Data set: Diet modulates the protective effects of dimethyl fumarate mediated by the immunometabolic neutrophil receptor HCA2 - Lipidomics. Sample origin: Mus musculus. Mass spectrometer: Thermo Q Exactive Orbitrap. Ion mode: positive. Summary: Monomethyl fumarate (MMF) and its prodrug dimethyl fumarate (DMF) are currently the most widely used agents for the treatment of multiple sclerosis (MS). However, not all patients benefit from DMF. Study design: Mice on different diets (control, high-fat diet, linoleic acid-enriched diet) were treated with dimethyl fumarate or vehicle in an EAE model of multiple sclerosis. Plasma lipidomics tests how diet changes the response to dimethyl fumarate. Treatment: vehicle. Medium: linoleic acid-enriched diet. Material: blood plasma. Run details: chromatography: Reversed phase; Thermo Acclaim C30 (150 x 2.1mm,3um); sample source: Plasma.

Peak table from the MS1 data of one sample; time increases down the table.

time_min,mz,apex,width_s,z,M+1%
9.86,1684.141,1.4e6,26,-,-
9.86,1638.150,1.1e6,25,-,-
9.86,714.541,1.0e6,17,-,-
9.86,1217.867,7.8e5,17,-,-
9.92,880.591,9.0e6,25,1,54
9.92,804.611,8.9e6,14,1,46
9.92,818.566,6.7e6,14,1,63
9.92,874.555,4.6e6,32,-,-
9.92,812.543,3.2e6,13,-,-
9.92,844.583,2.0e6,17,-,-
9.92,826.595,1.8e6,17,1,55
9.92,848.558,1.4e6,20,1,50
9.98,780.552,1.2e7,21,1,47
9.98,711.566,1.2e7,13,-,-
9.98,1469.013,1.1e7,13,1,97
9.98,723.511,1.1e7,10,-,-
9.98,1447.031,8.8e6,17,1,78
9.98,570.547,8.0e6,13,1,35
9.98,1473.046,5.8e6,13,-,-
9.98,900.569,3.4e6,17,1,49
9.98,804.554,2.5e6,20,1,48
10.03,750.544,8.9e6,29,1,46
10.03,625.519,4.2e6,24,-,-
10.03,651.535,3.6e6,13,-,-
10.03,740.558,2.2e6,21,-,-
10.08,820.581,4.3e6,22,-,-
10.08,615.534,3.3e6,14,-,-
10.08,875.559,2.4e6,25,-,-
10.08,1550.117,1.6e6,17,1,112
10.14,1198.358,5.5e6,14,1,103
10.14,1574.150,5.3e6,14,-,-
10.14,1600.164,4.8e6,14,1,90
10.14,1199.864,3.4e6,20,-,-
10.14,1625.146,2.5e6,17,-,-
10.14,1659.140,2.1e6,14,-,-
10.21,2375.728,1.0e7,12,-,-
10.21,1590.647,1.0e7,16,2,288
10.21,2388.235,7.5e6,12,-,-
10.21,1603.654,7.3e6,16,2,106
10.21,1579.653,7.2e6,20,1,62
10.21,1995.441,6.9e6,12,2,124
10.21,1605.194,5.8e6,18,1,129
10.21,1984.448,5.4e6,16,-,-
10.21,1984.953,5.3e6,12,-,-
10.21,2388.739,5.1e6,16,1,61
10.21,2352.738,4.7e6,20,-,-
10.21,1534.121,4.4e6,16,1,93
10.21,1981.940,4.2e6,20,2,146
10.21,2380.739,4.1e6,12,-,-
10.21,2378.749,3.9e6,16,-,-
10.21,785.491,3.7e6,22,-,-
10.21,1211.865,3.7e6,20,2,125
10.21,785.686,3.0e6,16,-,-
10.21,822.540,2.8e6,28,-,-
10.21,1609.183,2.1e6,16,-,-
10.27,2021.952,7.7e6,16,-,-
10.27,2021.451,7.2e6,16,-,-
10.27,810.521,6.5e6,16,1,52
10.27,1629.664,6.0e6,16,-,-
10.27,810.538,5.4e6,22,-,-
10.27,2412.743,5.4e6,16,-,-
10.27,2399.732,4.9e6,16,1,125
10.27,2008.444,4.9e6,16,1,102
10.27,1605.668,4.9e6,16,2,152
10.27,2007.945,4.7e6,16,1,96
10.27,1603.178,4.4e6,22,-,-
10.27,1616.661,4.0e6,16,-,-
10.27,1224.366,3.3e6,16,-,-
10.27,2400.237,3.1e6,16,2,200
10.27,577.519,2.9e6,20,-,-
10.27,1560.120,2.2e6,22,-,-
10.27,2409.739,1.3e6,23,-,-
10.34,1616.159,1.3e7,24,1,102
10.34,1640.158,1.1e7,12,1,121
10.34,2034.454,5.2e6,12,-,-
10.41,757.621,1.2e7,11,-,-
10.41,792.588,7.8e6,19,-,-
10.41,906.604,7.0e6,11,-,-
10.41,1504.164,4.9e6,23,-,-
10.41,1528.167,4.1e6,19,1,88
10.47,627.535,1.3e7,19,-,-
10.47,1454.870,7.1e6,11,-,-
10.47,1649.155,6.2e6,30,1,100
10.47,1533.162,6.1e6,15,-,-
10.47,1162.856,3.0e6,19,-,-
10.47,1934.936,2.5e6,19,-,-
10.53,2291.733,1.3e7,14,1,83
10.53,2292.234,1.1e7,14,1,132
10.53,1586.136,1.0e7,15,1,108
10.53,1519.960,9.0e6,14,1,101
10.53,1911.443,8.6e6,14,2,146
10.53,1521.369,8.0e6,14,-,-
10.53,1531.653,7.4e6,14,-,-
10.53,380.035,4.1e6,14,-,-
10.53,380.286,3.8e6,14,-,-
10.59,1912.952,1.1e7,14,2,119
10.59,2673.033,6.3e6,14,-,-
10.59,2684.530,3.9e6,14,1,93
10.59,1922.433,3.5e6,19,2,211
10.59,2686.035,3.4e6,14,1,93
